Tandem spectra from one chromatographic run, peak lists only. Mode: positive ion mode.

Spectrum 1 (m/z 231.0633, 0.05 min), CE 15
89.9975 = 32
100.0668 = 100
129.8698 = 35
176.0029 = 88
186.1188 = 60
189.1033 = 92
198.9319 = 42
213.0547 = 32
213.9157 = 64
216.0889 = 42
219.1635 = 40

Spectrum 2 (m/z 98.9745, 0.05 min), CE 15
52.9430 = 29
66.8963 = 100

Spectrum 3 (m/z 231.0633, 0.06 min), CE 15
159.0958 = 15
161.0732 = 100
177.0890 = 43
189.2718 = 21
198.3852 = 35

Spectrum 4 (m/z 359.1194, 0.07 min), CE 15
115.0521 = 11
148.1507 = 12
153.1267 = 4
156.9978 = 5
160.1122 = 8
164.1641 = 35
178.8442 = 16
187.8657 = 6
193.0977 = 12
208.0966 = 4
217.1422 = 12
217.8712 = 4
221.0838 = 4
246.8082 = 13
257.9728 = 10
258.8737 = 8
266.9017 = 9
270.2167 = 5
318.0904 = 7
318.9168 = 4
326.3410 = 4
337.0966 = 8
340.1229 = 4
343.9653 = 7
345.9704 = 6
348.9440 = 30
359.1207 = 100

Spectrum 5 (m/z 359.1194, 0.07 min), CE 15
93.8717 = 4
138.0897 = 10
148.8326 = 4
152.1341 = 4
236.8384 = 3
256.8372 = 13
271.0605 = 12
277.8769 = 9
324.2552 = 8
340.8304 = 6
341.1016 = 6
342.1228 = 5
359.1213 = 100

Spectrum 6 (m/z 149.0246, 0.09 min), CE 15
84.1031 = 42
98.9735 = 32
102.9341 = 47
107.0705 = 43
127.9417 = 100
143.8525 = 28

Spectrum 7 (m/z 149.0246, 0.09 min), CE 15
52.6661 = 49
68.9888 = 80
71.5435 = 93
86.2427 = 100
110.8588 = 54
114.0257 = 80

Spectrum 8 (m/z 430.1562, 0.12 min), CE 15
104.0353 = 23
110.0290 = 4
120.0811 = 8
130.8880 = 24
132.0381 = 5
148.1549 = 18
176.1066 = 13
185.1749 = 13
216.9147 = 9
220.9564 = 7
231.7617 = 29
243.2161 = 6
243.8208 = 15
251.2996 = 5
257.2411 = 5
263.1038 = 6
267.7183 = 10
282.3422 = 6
287.1184 = 13
287.9596 = 5
288.3113 = 10
289.9419 = 16
292.1254 = 13
293.1081 = 21
304.0650 = 6
370.1735 = 4
372.1467 = 8
372.8446 = 8
376.0761 = 5
413.1490 = 5
414.9492 = 7
415.3856 = 10
422.9750 = 20
427.8426 = 10
427.8523 = 13
430.1567 = 100

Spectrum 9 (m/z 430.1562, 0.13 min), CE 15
108.1363 = 9
114.9165 = 6
211.9216 = 3
232.0910 = 6
256.8802 = 7
259.1025 = 6
273.8801 = 3
274.1178 = 4
288.8430 = 6
289.0840 = 5
292.1280 = 2
330.9213 = 4
336.0458 = 5
346.0598 = 4
358.2115 = 8
362.1082 = 2
370.0983 = 5
370.9251 = 8
394.7719 = 3
412.1402 = 10
426.7533 = 8
430.1551 = 100

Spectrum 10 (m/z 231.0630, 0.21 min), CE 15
79.9953 = 26
91.9965 = 33
118.0331 = 74
122.9970 = 47
141.0664 = 30
142.9813 = 93
159.1116 = 100
163.8026 = 26
182.9178 = 75
217.1239 = 32

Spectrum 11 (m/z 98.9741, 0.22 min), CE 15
50.1137 = 36
53.9151 = 37
59.0049 = 61
68.8373 = 100

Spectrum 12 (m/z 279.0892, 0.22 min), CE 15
68.9897 = 4
110.0435 = 7
128.0600 = 10
129.0697 = 8
171.0347 = 5
173.0487 = 14
183.0325 = 11
201.0439 = 100
201.9841 = 5
202.0484 = 8
267.8285 = 4
279.0885 = 87

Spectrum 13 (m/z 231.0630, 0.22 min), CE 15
55.7537 = 16
76.4908 = 16
77.5691 = 19
98.9766 = 25
101.4687 = 24
138.5380 = 100
155.0811 = 47
166.0824 = 64

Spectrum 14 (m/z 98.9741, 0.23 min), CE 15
68.0143 = 100
77.9797 = 44

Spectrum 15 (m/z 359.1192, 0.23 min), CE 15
53.0170 = 83
79.1147 = 5
80.0434 = 11
107.0864 = 21
125.8773 = 9
129.0497 = 13
135.0332 = 9
136.9404 = 5
183.0520 = 7
184.8835 = 5
189.0940 = 15
189.1300 = 6
209.8117 = 15
222.0771 = 21
232.0643 = 14
239.0917 = 18
239.1006 = 30
242.7550 = 10
255.2904 = 24
259.9214 = 6
262.2889 = 20
263.7920 = 6
287.6815 = 32
291.3129 = 11
293.3233 = 8
314.2162 = 5
315.3671 = 8
322.1421 = 5
335.8909 = 5
336.0882 = 15
341.1118 = 17
341.1212 = 7
359.1184 = 100

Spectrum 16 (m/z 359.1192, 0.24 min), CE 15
117.0681 = 10
147.9220 = 5
158.0726 = 9
170.1404 = 10
206.0716 = 13
222.0696 = 8
237.1228 = 6
239.0971 = 5
241.0432 = 5
242.0517 = 10
248.8761 = 15
268.1737 = 11
268.2890 = 5
274.8835 = 15
317.9503 = 8
341.1126 = 9
359.1183 = 100

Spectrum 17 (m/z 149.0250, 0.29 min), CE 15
68.9497 = 84
74.9572 = 38
89.0679 = 90
94.0621 = 22
115.9169 = 51
126.0983 = 57
132.0257 = 100

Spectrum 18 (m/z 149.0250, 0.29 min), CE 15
93.0980 = 19
103.6027 = 100
108.0561 = 5
126.2523 = 9
142.8794 = 15

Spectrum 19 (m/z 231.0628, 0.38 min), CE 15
118.0326 = 100
131.0781 = 43
156.9256 = 57
196.1284 = 45

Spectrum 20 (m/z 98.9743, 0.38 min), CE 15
59.6986 = 100

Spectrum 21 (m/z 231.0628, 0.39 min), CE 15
131.9041 = 100
174.9914 = 39
194.9072 = 45

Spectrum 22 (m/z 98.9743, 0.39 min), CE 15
59.3063 = 81
83.1255 = 43
94.9005 = 100

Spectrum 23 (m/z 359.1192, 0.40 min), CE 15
107.0575 = 4
158.0282 = 12
158.9073 = 26
179.0211 = 3
211.2067 = 8
213.1297 = 100
213.1514 = 3
215.1928 = 27
218.9474 = 5
223.1401 = 10
248.1204 = 4
256.1522 = 8
278.9037 = 5
284.0492 = 6
285.1644 = 8
287.2703 = 5
288.8582 = 6
316.2560 = 11
336.0111 = 5
336.7599 = 7
338.6932 = 4
341.1098 = 14
345.8241 = 4
354.7619 = 12
359.1184 = 84

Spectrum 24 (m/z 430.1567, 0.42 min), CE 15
61.9743 = 29
69.0669 = 17
92.9633 = 7
96.9049 = 8
115.9350 = 26
119.0821 = 10
127.0361 = 6
195.9850 = 16
197.7922 = 13
220.9019 = 31
238.2027 = 7
243.1655 = 9
257.0404 = 10
276.0771 = 9
277.1188 = 7
277.9431 = 28
292.1311 = 18
306.0451 = 26
310.1309 = 13
311.9965 = 13
317.9655 = 6
330.8617 = 6
342.0425 = 12
350.1510 = 18
378.8870 = 23
381.0113 = 20
388.4111 = 11
392.3138 = 14
396.2773 = 6
400.9255 = 8
401.8159 = 15
405.4845 = 16
412.1447 = 23
415.8900 = 7
425.8331 = 8
430.1581 = 100

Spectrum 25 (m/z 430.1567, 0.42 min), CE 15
66.9840 = 3
102.0382 = 2
104.9329 = 3
167.0872 = 5
204.8277 = 2
254.8116 = 3
265.1105 = 4
270.0235 = 2
270.0587 = 4
292.1248 = 5
293.1007 = 4
293.1118 = 7
353.1420 = 6
367.8562 = 5
395.1181 = 6
414.1142 = 5
417.5088 = 3
430.1552 = 100

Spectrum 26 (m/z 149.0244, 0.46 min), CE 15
50.9847 = 9
61.9795 = 18
67.0187 = 19
70.0625 = 100
103.0518 = 19
146.1438 = 13
149.0245 = 18

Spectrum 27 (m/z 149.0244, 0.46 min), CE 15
68.9448 = 100
70.6700 = 40
124.0864 = 21

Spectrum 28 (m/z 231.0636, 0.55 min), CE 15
63.9772 = 71
79.0531 = 83
79.6025 = 44
82.8128 = 42
152.7065 = 27
216.0974 = 32
225.3615 = 100

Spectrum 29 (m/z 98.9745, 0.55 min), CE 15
87.1580 = 100

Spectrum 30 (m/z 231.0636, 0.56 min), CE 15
80.8875 = 44
109.0288 = 100
131.0844 = 41
201.0532 = 56
202.0500 = 91
202.0733 = 97

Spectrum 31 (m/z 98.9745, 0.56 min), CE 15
62.4904 = 60
87.2769 = 100

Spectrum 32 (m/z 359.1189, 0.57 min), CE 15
51.0589 = 10
94.0604 = 5
105.9863 = 16
172.1905 = 15
179.1485 = 9
184.9366 = 13
197.1707 = 5
198.8927 = 7
201.9419 = 8
214.9296 = 21
216.9475 = 12
221.1924 = 9
222.0712 = 4
222.8568 = 8
223.0771 = 9
223.1310 = 3
234.8778 = 4
236.1087 = 5
240.1793 = 4
241.2262 = 8
258.0270 = 8
258.7224 = 21
264.2825 = 12
277.2148 = 9
282.0742 = 9
298.8544 = 8
298.9436 = 4
299.0916 = 5
305.8612 = 5
307.1592 = 11
308.9169 = 4
319.7701 = 12
341.1073 = 8
343.1196 = 10
344.6920 = 5
359.1197 = 100

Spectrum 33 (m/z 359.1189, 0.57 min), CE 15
90.1200 = 12
104.0681 = 6
110.0237 = 9
156.9355 = 5
173.8378 = 6
200.9293 = 6
221.0822 = 5
230.9339 = 18
233.1196 = 6
239.0991 = 6
239.8893 = 5
278.9082 = 15
282.0204 = 13
324.9804 = 13
341.1093 = 11
359.1206 = 100

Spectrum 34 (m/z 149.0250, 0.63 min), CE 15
52.9235 = 78
63.9871 = 56
93.0603 = 75
109.0783 = 100
114.0523 = 32
140.8566 = 31
145.1138 = 58

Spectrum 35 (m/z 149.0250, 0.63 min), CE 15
51.4031 = 100
81.3100 = 34
88.0748 = 43
99.3711 = 25
117.9662 = 32

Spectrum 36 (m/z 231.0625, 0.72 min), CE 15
181.1988 = 63
187.0790 = 100
203.1195 = 76
220.1910 = 68

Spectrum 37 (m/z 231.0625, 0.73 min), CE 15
133.0763 = 25
151.9242 = 25
157.0092 = 100
231.0654 = 33

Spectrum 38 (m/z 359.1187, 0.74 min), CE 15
78.0899 = 21
121.0745 = 4
152.9861 = 9
200.8848 = 4
214.9124 = 5
216.9443 = 4
221.0872 = 9
222.0694 = 4
257.0941 = 5
341.1116 = 10
343.1303 = 6
346.7115 = 4
353.4173 = 5
359.1205 = 100

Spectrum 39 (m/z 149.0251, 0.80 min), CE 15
112.9204 = 97
122.1509 = 58
125.8343 = 100
133.8270 = 61
136.8481 = 87

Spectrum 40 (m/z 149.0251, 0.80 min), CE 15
53.6218 = 44
54.0751 = 18
54.5490 = 18
69.3463 = 68
92.5536 = 100
113.5827 = 27
138.1628 = 38

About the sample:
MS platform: Waters SYNAPT G2-S
